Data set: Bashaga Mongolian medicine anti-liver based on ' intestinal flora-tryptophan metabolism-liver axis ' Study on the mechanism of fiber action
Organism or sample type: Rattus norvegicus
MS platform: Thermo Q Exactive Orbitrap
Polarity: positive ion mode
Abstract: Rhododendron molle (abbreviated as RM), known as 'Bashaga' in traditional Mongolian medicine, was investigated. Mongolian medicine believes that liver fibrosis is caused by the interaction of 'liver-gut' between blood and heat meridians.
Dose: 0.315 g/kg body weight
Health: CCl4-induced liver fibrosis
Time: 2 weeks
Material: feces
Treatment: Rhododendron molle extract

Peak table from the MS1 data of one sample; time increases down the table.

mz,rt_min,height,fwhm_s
233.1607,1.62,5.6e5,9
235.0124,1.62,5.5e5,11
246.0059,1.62,5.4e5,13
133.0496,1.62,5.2e5,9
201.1598,1.62,4.7e5,19
189.0870,1.62,4.6e5,19
243.1450,1.62,4.4e5,17
323.1447,1.62,3.7e5,22
263.1600,1.62,3.6e5,21
129.0660,1.62,3.5e5,17
168.0867,1.62,3.5e5,9
248.1240,1.62,3.4e5,15
249.9771,1.62,3.3e5,9
201.0983,1.62,3.1e5,11
169.0144,1.62,2.8e5,11
247.1288,1.62,2.7e5,28
150.0761,1.62,2.7e5,11
231.0975,1.62,2.7e5,24
160.9531,1.62,2.6e5,13
185.9848,1.62,2.4e5,13
232.1292,1.62,2.4e5,13
235.0924,1.62,2.3e5,13
156.9585,1.62,2.3e5,11
124.5259,1.62,2.2e5,9
287.0091,1.62,2.1e5,9
256.0928,1.62,2.1e5,15
244.0791,1.65,1.6e6,9
365.1053,1.65,1.5e6,11
143.9591,1.65,1.5e6,45
360.1498,1.65,1.2e6,11
104.0710,1.65,1.2e6,13
232.9742,1.65,9.8e5,13
325.1129,1.65,7.3e5,13
277.0005,1.65,7.2e5,13
145.0495,1.65,7.0e5,19
132.0771,1.65,5.8e5,9
274.0920,1.65,5.7e5,6
274.0513,1.65,5.6e5,6
337.0212,1.65,5.3e5,11
297.1444,1.65,4.5e5,11
146.9740,1.65,4.4e5,15
374.1554,1.65,4.0e5,11
114.9644,1.65,3.9e5,21
292.1026,1.65,3.5e5,11
275.9930,1.65,3.5e5,15
254.9807,1.65,3.3e5,9
307.1132,1.65,3.1e5,13
433.0199,1.65,3.0e5,13
184.9532,1.65,2.9e5,13
258.0058,1.65,2.8e5,17
125.0711,1.65,2.6e5,24
191.0662,1.65,2.6e5,13
307.0105,1.65,2.5e5,15
116.9662,1.65,2.2e5,24
227.9952,1.65,2.1e5,11
186.0761,1.69,2.4e6,13
155.9746,1.69,1.7e6,64
222.0972,1.69,1.5e6,11
144.0656,1.69,1.2e6,15
322.0217,1.69,1.2e6,13
276.0164,1.69,8.2e5,13
215.9953,1.69,7.7e5,13
317.0913,1.69,7.4e5,9
397.0427,1.69,6.9e5,11
182.0561,1.69,4.8e5,9
226.0821,1.69,3.7e5,11
306.0270,1.69,3.4e5,13
304.0113,1.69,3.3e5,6
163.0601,1.69,3.3e5,21
232.0927,1.69,3.2e5,15
303.1662,1.69,2.9e5,13
252.1080,1.69,2.3e5,28
261.1081,1.69,2.1e5,22
406.1318,1.69,1.9e5,15
186.9563,1.69,1.9e5,28
276.1189,1.72,2.3e6,11
205.0819,1.72,2.3e6,11
148.1381,1.72,1.4e6,11
255.1338,1.72,1.4e6,11
168.0655,1.72,1.4e6,15
405.1867,1.72,1.4e6,9
208.1543,1.72,1.2e6,17
337.1062,1.72,1.1e6,9
259.1400,1.72,9.8e5,13
227.1137,1.72,9.8e5,11
301.1505,1.72,9.7e5,11
126.0552,1.72,8.3e5,13
162.0761,1.72,8.1e5,26
173.0921,1.72,8.0e5,13
222.1335,1.72,7.4e5,19
220.1179,1.72,7.2e5,24
340.1601,1.72,6.9e5,15
203.1026,1.72,6.7e5,24
210.0796,1.72,6.5e5,15
196.0717,1.72,6.2e5,11
172.0717,1.72,6.2e5,11
187.0713,1.72,6.2e5,13
247.1650,1.72,5.7e5,13
241.1294,1.72,5.6e5,11
185.0921,1.72,5.5e5,15
230.1135,1.72,5.4e5,19
292.1390,1.72,5.4e5,13
239.0808,1.72,4.9e5,6
143.0816,1.72,4.6e5,11
299.1348,1.72,4.3e5,13
248.1128,1.72,4.2e5,28
366.1393,1.72,4.2e5,13
253.1294,1.72,4.2e5,13
258.1448,1.72,4.0e5,22
250.0929,1.72,3.4e5,9
317.1453,1.72,3.3e5,22
127.0504,1.72,3.3e5,15
218.1134,1.72,3.3e5,19
229.1182,1.72,3.3e5,15
274.1032,1.72,3.2e5,9
129.0548,1.72,3.1e5,28
268.1288,1.72,3.1e5,9
174.0873,1.72,2.7e5,19
321.1654,1.72,2.6e5,11
199.1076,1.72,2.6e5,15
113.0601,1.72,2.5e5,22
214.0822,1.72,2.4e5,26
112.0760,1.72,2.4e5,11
244.0927,1.72,2.3e5,17
111.0557,1.72,2.3e5,24
366.1870,1.72,2.3e5,6
256.1291,1.72,2.3e5,13
245.1496,1.72,2.2e5,19
200.1031,1.72,2.2e5,15
182.0449,1.72,2.1e5,11
291.1184,1.72,2.0e5,19
246.9898,1.72,2.0e5,19
245.1131,1.76,2.4e6,11
246.1083,1.76,2.0e6,11
190.1073,1.76,2.0e6,13
320.1449,1.76,1.8e6,11
266.1596,1.76,1.7e6,15
290.1344,1.76,1.7e6,11
202.0822,1.76,1.6e6,11
114.0665,1.76,1.5e6,22
149.1304,1.76,1.5e6,11
229.1295,1.76,1.4e6,13
204.1230,1.76,1.4e6,11
203.1503,1.76,1.3e6,11
307.1497,1.76,1.1e6,13
219.0975,1.76,1.1e6,9
198.0873,1.76,1.0e6,11
188.0918,1.76,1.0e6,13
305.0065,1.76,9.9e5,25
184.0605,1.76,8.6e5,13
171.0764,1.76,8.1e5,11
129.1024,1.76,8.0e5,11
217.1183,1.76,7.4e5,11
100.0762,1.76,7.3e5,13
234.1334,1.76,6.5e5,22
201.0870,1.76,6.1e5,11
277.0115,1.76,5.9e5,15
142.0862,1.76,5.9e5,13
128.0707,1.76,5.9e5,15
232.1178,1.76,5.8e5,15
222.0543,1.76,5.6e5,9
303.1187,1.76,5.6e5,11
216.0978,1.76,5.6e5,13
310.1494,1.76,5.5e5,11
124.0395,1.76,5.3e5,32
242.1021,1.76,5.3e5,9
305.1339,1.76,4.9e5,15
249.1079,1.76,4.9e5,13
187.1077,1.76,4.6e5,15
197.0556,1.76,4.5e5,9
233.1131,1.76,4.5e5,15
234.0971,1.76,4.2e5,24
252.1440,1.76,4.2e5,9
222.0873,1.76,4.1e5,11
336.1553,1.76,4.1e5,11
172.0968,1.76,4.0e5,19
231.1703,1.76,4.0e5,9
126.0916,1.76,3.9e5,15
242.1133,1.76,3.9e5,13
215.1027,1.76,3.9e5,17
264.1441,1.76,3.8e5,17
248.1492,1.76,3.8e5,11
116.1073,1.76,3.7e5,9
315.1549,1.76,3.6e5,9
200.0917,1.76,3.5e5,11
158.0812,1.76,3.5e5,30
241.1182,1.76,3.3e5,13
260.1239,1.76,3.2e5,13
254.1133,1.76,3.1e5,9
153.0658,1.76,3.0e5,13
215.1265,1.76,2.7e5,11
243.1339,1.76,2.7e5,19
213.1233,1.76,2.7e5,22
216.0866,1.76,2.2e5,9
220.0815,1.76,2.2e5,26
559.0953,1.76,2.2e5,9
329.1450,1.76,2.1e5,9
280.1388,1.80,1.4e6,11
262.1284,1.80,4.7e5,13
202.1074,1.80,4.1e5,17
196.0605,1.80,3.4e5,11
276.1553,1.80,3.1e5,15
146.1539,1.80,2.9e5,15
160.9644,1.80,2.9e5,15
284.1239,1.80,2.6e5,9
136.0216,1.80,2.2e5,45
173.9848,1.83,1.8e6,19
172.9771,1.83,1.4e6,23
104.9638,1.83,5.4e5,17
184.0717,1.87,2.0e6,30
127.9795,1.87,1.1e6,17
145.9899,1.87,5.3e5,17
150.9689,1.87,2.7e5,17
149.9610,1.90,4.1e5,19
357.2785,1.90,2.1e5,19
144.9823,1.94,4.0e5,23
144.9975,1.94,2.2e5,17
176.9593,1.98,9.6e5,21
158.9488,1.98,6.1e5,23
141.9526,1.98,5.1e5,30
143.9591,2.01,2.5e6,34
157.9739,2.01,2.3e6,57
149.9404,2.01,6.8e5,53
141.9645,2.01,5.6e5,48
158.9722,2.01,5.1e5,43
141.9635,2.01,4.2e5,66
178.9598,2.01,2.5e5,48
221.9623,2.01,2.3e5,53
229.9746,2.01,2.0e5,15
126.9556,2.01,1.9e5,19
246.8621,2.04,1.3e6,15
276.8966,2.04,1.2e6,19
287.8886,2.04,1.2e6,15
142.9668,2.04,1.0e6,84
282.8833,2.04,8.3e5,19
160.9695,2.04,6.9e5,36
100.9321,2.04,6.4e5,55
305.8992,2.04,6.0e5,17
236.8779,2.04,5.1e5,17
177.9797,2.04,3.8e5,38
253.8804,2.04,3.4e5,19
119.9512,2.04,3.3e5,72
262.8774,2.04,3.1e5,21
115.9796,2.04,3.0e5,30
108.9586,2.04,2.9e5,21
242.8917,2.04,2.4e5,44
201.9762,2.04,2.3e5,48
254.8883,2.04,2.1e5,15
235.8702,2.04,2.0e5,17
218.8676,2.04,2.0e5,19
141.9528,2.08,5.0e5,42
159.9759,2.08,1.9e5,32
209.0957,2.11,3.0e5,13
172.1080,2.26,4.8e5,15
115.9644,2.26,4.4e5,34
172.0605,2.26,3.1e5,15
219.0974,2.26,3.0e5,13
247.9851,2.26,2.5e5,15
106.0503,2.26,2.5e5,13
251.0211,2.29,1.8e6,17
118.9429,2.29,1.8e6,32
136.9532,2.29,7.3e5,34
218.0109,2.29,6.3e5,13
135.9455,2.29,5.3e5,28
115.0756,2.29,3.0e5,26
188.1030,2.29,2.8e5,11
208.1180,2.29,2.7e5,23
203.9589,2.29,2.2e5,36
173.0783,2.29,2.1e5,11
159.9632,2.29,2.0e5,6
141.9661,2.29,2.0e5,48
162.9688,2.33,8.8e5,15
224.1393,2.33,5.4e5,19
125.9613,2.33,3.5e5,48
201.9720,2.33,2.2e5,55
107.9508,2.36,7.8e5,70
162.0761,2.36,6.9e5,15
166.0500,2.36,4.4e5,15
130.0500,2.36,3.2e5,26
130.0975,2.36,2.7e5,15
163.9402,2.36,2.0e5,42
162.1125,2.40,2.5e6,9
146.1176,2.40,1.9e6,11
266.1597,2.40,1.8e6,9
218.1387,2.40,1.8e6,11
144.1020,2.40,1.6e6,9
204.1231,2.40,1.5e6,13
234.1335,2.40,1.4e6,11
204.0438,2.40,1.3e6,11
280.1390,2.40,1.3e6,11
262.1284,2.40,1.2e6,11
188.0917,2.40,1.1e6,17
320.1449,2.40,1.0e6,11
186.1125,2.40,9.3e5,11
246.1084,2.40,8.9e5,15
248.1491,2.40,7.9e5,11
169.9900,2.40,7.8e5,14
230.1135,2.40,7.5e5,11
173.0921,2.40,7.3e5,11
206.1025,2.40,7.2e5,21
112.0509,2.40,5.9e5,11
322.1496,2.40,5.9e5,9
241.9745,2.40,5.7e5,14
170.0812,2.40,5.4e5,14
126.0915,2.40,5.1e5,11
233.1130,2.40,4.8e5,10
305.1341,2.40,4.7e5,13
199.1189,2.40,4.3e5,9
246.1447,2.40,3.7e5,11
259.1289,2.40,3.5e5,12
301.1503,2.40,2.8e5,11
202.1074,2.40,2.7e5,13
192.1230,2.40,2.7e5,17
234.1699,2.40,2.6e5,11
244.0928,2.40,2.6e5,11
216.0978,2.40,2.6e5,19
259.9852,2.40,2.5e5,12
306.0269,2.40,2.4e5,13
155.1178,2.40,2.3e5,11
168.0089,2.40,2.2e5,14
111.0444,2.40,2.2e5,72
222.1335,2.40,1.9e5,6
154.0863,2.43,1.7e6,9
211.1077,2.43,1.2e6,10
219.1339,2.43,9.5e5,10
128.0707,2.43,9.2e5,10
195.1129,2.43,9.2e5,10
154.0499,2.43,8.9e5,10
231.1702,2.43,8.7e5,9
152.0706,2.43,8.4e5,9
146.1539,2.43,8.1e5,11
236.1492,2.43,8.0e5,9
361.1715,2.43,8.0e5,10
222.0873,2.43,7.8e5,12
258.1084,2.43,7.7e5,11
288.1440,2.43,7.1e5,10
241.1293,2.43,6.8e5,8
180.0768,2.43,6.7e5,9
157.0973,2.43,6.5e5,9
192.1595,2.43,6.3e5,8
276.1553,2.43,6.2e5,10
245.1495,2.43,6.1e5,10
159.1129,2.43,5.7e5,11
285.1443,2.43,4.8e5,12
210.0761,2.43,4.8e5,11
307.1496,2.43,4.8e5,10
336.1651,2.43,4.4e5,15
263.1600,2.43,4.3e5,12
232.1179,2.43,4.3e5,12
250.1284,2.43,4.2e5,11
306.1542,2.43,4.1e5,9
217.1546,2.43,4.0e5,11
254.1246,2.43,3.7e5,9
182.0812,2.43,3.6e5,11
261.1443,2.43,3.6e5,12
245.0766,2.43,3.2e5,6
201.1233,2.43,3.1e5,11
203.1026,2.43,3.0e5,9
176.0918,2.43,3.0e5,19
275.1237,2.43,2.9e5,10
245.1131,2.43,2.9e5,17
241.1183,2.43,2.8e5,11
187.1078,2.43,2.6e5,14
239.1388,2.43,2.6e5,11
216.0868,2.43,2.5e5,13
201.0870,2.43,2.4e5,14
128.0820,2.43,2.2e5,11
227.1388,2.43,2.2e5,10
276.1441,2.43,2.1e5,17
153.1023,2.43,2.1e5,9
196.0605,2.43,2.0e5,8
238.1549,2.47,2.4e6,10
184.9645,2.47,2.3e6,10
174.1125,2.47,1.8e6,12
225.9909,2.47,1.6e6,10
202.9750,2.47,1.5e6,10
230.9699,2.47,1.4e6,10
156.1020,2.47,8.8e5,12
207.9804,2.47,6.5e5,8
353.2069,2.47,2.7e5,17
210.9639,2.47,2.6e5,8
154.0611,2.50,1.8e6,10
253.9858,2.50,4.2e5,8
312.8836,2.50,2.8e5,8
229.9621,2.50,2.5e5,8
206.1387,2.53,2.5e6,18
111.9687,2.53,2.2e6,50
142.9591,2.53,2.2e6,16
148.9771,2.53,2.2e6,16
287.8887,2.53,1.9e6,12
168.1132,2.53,1.8e6,10
104.0533,2.53,1.8e6,10
140.9617,2.53,1.7e6,16
276.8966,2.53,1.6e6,12
241.8838,2.53,1.5e6,8
140.9513,2.53,1.5e6,18
145.9545,2.53,1.4e6,14
163.9650,2.53,1.2e6,12
277.1393,2.53,1.2e6,14
126.9721,2.53,1.1e6,55
